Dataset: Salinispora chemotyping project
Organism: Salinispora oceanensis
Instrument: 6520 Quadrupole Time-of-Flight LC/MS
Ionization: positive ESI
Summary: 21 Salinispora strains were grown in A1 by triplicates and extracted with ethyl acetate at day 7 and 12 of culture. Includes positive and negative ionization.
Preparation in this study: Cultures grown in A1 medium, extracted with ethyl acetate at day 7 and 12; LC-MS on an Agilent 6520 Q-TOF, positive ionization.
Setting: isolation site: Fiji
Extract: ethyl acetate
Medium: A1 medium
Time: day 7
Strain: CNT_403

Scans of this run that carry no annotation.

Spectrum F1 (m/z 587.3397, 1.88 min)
"m/z","abundance [%]"
"587.344","100"
"401.246","12"
"387.214","6"
"583.782","4"
"418.458","4"
"584.624","3"
"583.688","3"
"401.971","3"
"583.755","2"
"540.947","1"
"306.205","1"

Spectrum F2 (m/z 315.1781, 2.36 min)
"m/z","abundance [%]"
"163.073","100"
"239.126","45"
"207.090","18"
"209.110","15"
"177.086","12"
"239.084","9"
"164.074","6"
"208.159","4"
"162.138","4"
"163.123","4"
"160.938","3"

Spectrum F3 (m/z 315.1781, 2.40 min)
"m/z","abundance [%]"
"163.073","100"
"177.080","19"
"164.072","17"
"209.117","17"
"163.171","5"

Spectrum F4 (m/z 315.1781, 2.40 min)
"m/z","abundance [%]"
"163.073","100"
"177.087","54"
"135.063","39"
"109.063","19"
"178.071","12"
"176.852","9"
"163.126","4"

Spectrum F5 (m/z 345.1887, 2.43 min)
"m/z","abundance [%]"
"207.099","100"
"163.073","55"
"177.086","27"
"227.126","18"
"283.146","18"
"269.139","17"
"284.155","10"
"328.104","8"
"252.117","6"
"208.104","6"
"284.788","5"
"234.071","4"
"177.116","3"
"284.187","3"

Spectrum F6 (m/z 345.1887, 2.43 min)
"m/z","abundance [%]"
"177.089","100"
"163.074","32"
"207.097","11"
"178.090","7"
"184.029","5"
"177.226","3"

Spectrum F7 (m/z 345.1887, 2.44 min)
"m/z","abundance [%]"
"163.074","100"
"177.089","57"
"178.089","42"
"177.116","10"
"163.124","3"
"265.298","3"

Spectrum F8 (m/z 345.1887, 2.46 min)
"m/z","abundance [%]"
"207.099","100"
"163.075","30"
"177.088","28"
"283.154","27"
"269.093","12"
"253.129","9"
"176.861","9"
"206.261","6"
"284.998","6"
"207.231","6"
"269.109","4"

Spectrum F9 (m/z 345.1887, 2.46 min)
"m/z","abundance [%]"
"177.090","100"
"177.041","60"
"163.071","54"
"209.114","42"
"239.126","36"
"193.119","32"
"177.120","19"
"151.072","12"
"163.192","11"
"209.144","10"
"303.271","7"
"109.100","7"
"176.186","5"

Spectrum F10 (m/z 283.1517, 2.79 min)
"m/z","abundance [%]"
"177.085","100"
"165.084","64"
"165.122","7"

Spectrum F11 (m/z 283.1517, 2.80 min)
"m/z","abundance [%]"
"177.087","100"
"193.113","21"
"178.088","20"
"123.066","8"
"177.162","3"

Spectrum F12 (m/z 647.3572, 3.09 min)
"m/z","abundance [%]"
"207.096","100"
"177.086","69"
"163.071","37"
"420.932","24"
"225.109","22"
"647.362","14"
"421.093","12"
"334.231","11"
"426.677","8"
"267.945","7"
"163.144","6"
"420.987","5"
"207.146","5"
"208.109","4"

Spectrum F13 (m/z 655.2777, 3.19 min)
"m/z","abundance [%]"
"655.275","100"
"596.262","10"
"523.242","5"
"597.260","4"
"197.100","3"
"537.247","2"
"478.231","2"
"552.235","2"
"578.248","1"
"582.606","1"
"652.471","1"
"561.806","1"
"581.230","1"
"596.334","1"

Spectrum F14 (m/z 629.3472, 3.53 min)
"m/z","abundance [%]"
"283.154","100"
"207.097","49"
"315.179","16"
"284.149","14"
"283.217","5"
"207.957","4"
"283.943","3"
"177.087","3"
"284.236","3"

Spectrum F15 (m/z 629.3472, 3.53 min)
"m/z","abundance [%]"
"177.088","100"
"207.098","89"
"208.096","36"
"283.147","25"
"178.092","17"
"115.904","12"
"207.221","7"
"115.919","6"
"178.071","6"
"175.946","6"
"207.941","5"
"177.133","4"
"206.124","4"

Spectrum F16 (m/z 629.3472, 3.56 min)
"m/z","abundance [%]"
"315.177","100"
"283.148","38"
"629.346","6"
"523.266","6"
"315.236","4"
"216.126","3"

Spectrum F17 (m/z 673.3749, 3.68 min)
"m/z","abundance [%]"
"673.372","100"
"359.205","32"
"283.151","27"
"207.097","25"
"360.076","4"
"360.239","3"
"511.314","2"
"283.310","2"
"284.285","2"
"668.964","2"
"669.525","2"
"357.420","1"
"669.847","1"
"177.087","1"

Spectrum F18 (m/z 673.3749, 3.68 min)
"m/z","abundance [%]"
"359.204","100"
"283.152","98"
"207.096","31"
"360.205","9"
"177.082","8"
"329.186","8"
"283.202","5"
"282.101","5"

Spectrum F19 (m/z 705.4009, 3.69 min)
"m/z","abundance [%]"
"283.154","100"
"359.204","43"
"207.098","34"
"284.152","9"
"673.367","8"
"597.320","8"
"284.167","6"
"253.139","4"
"674.376","4"
"360.360","4"
"357.343","3"
"283.217","3"
"283.112","3"
"207.763","3"

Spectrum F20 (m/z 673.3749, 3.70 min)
"m/z","abundance [%]"
"673.377","100"
"359.206","77"
"207.097","51"
"283.152","45"
"360.209","29"
"359.162","25"
"284.156","14"
"671.695","12"
"357.233","7"
"359.281","5"

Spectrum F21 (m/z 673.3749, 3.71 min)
"m/z","abundance [%]"
"283.153","100"
"359.204","75"
"329.197","21"
"284.153","20"
"207.092","15"
"177.084","10"
"283.123","10"
"282.146","9"
"673.382","8"
"253.145","7"
"453.056","4"
"359.277","4"
"360.208","4"
"207.126","3"

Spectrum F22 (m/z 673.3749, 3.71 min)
"m/z","abundance [%]"
"207.098","100"
"177.088","66"
"283.152","11"
"207.141","5"
"283.315","4"
"206.120","4"
"208.093","4"
"177.141","3"
"207.953","3"

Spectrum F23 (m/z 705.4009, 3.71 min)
"m/z","abundance [%]"
"673.376","100"
"283.151","48"
"359.201","46"
"674.366","18"
"674.249","14"
"283.122","10"
"674.837","7"
"674.014","3"
"207.108","3"
"283.221","3"

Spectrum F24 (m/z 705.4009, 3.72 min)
"m/z","abundance [%]"
"207.100","100"
"177.088","39"
"178.094","16"
"283.156","15"
"284.277","8"
"209.180","8"

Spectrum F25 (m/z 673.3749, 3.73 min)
"m/z","abundance [%]"
"673.375","100"
"359.205","93"
"283.151","76"
"207.098","28"
"177.084","21"
"177.009","8"
"669.019","6"
"207.138","4"
"359.263","3"
"657.379","3"
"357.773","3"

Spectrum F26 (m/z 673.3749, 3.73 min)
"m/z","abundance [%]"
"283.149","100"
"359.202","78"
"207.093","12"
"284.152","9"
"283.193","7"
"673.382","6"
"414.893","5"
"284.178","5"
"329.193","4"
"283.236","3"

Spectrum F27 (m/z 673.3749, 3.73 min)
"m/z","abundance [%]"
"177.087","100"
"207.100","98"
"207.030","18"
"205.849","12"
"176.090","8"
"284.151","8"
"177.142","6"
"218.043","6"
"205.969","6"
"205.872","3"

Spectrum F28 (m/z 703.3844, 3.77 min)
"m/z","abundance [%]"
"359.205","100"
"207.095","64"
"283.149","59"
"284.154","27"
"360.208","13"
"283.763","7"
"633.993","7"
"285.116","5"
"283.690","5"
"283.973","5"
"359.930","5"
"561.352","4"
"216.930","3"

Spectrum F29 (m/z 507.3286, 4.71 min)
"m/z","abundance [%]"
"507.329","100"
"184.104","13"
"259.110","11"
"243.116","9"
"215.085","9"
"421.216","8"
"435.223","7"
"381.201","3"
"271.149","3"
"336.761","1"
"259.173","1"
"421.286","1"
"220.791","1"
"215.129","1"
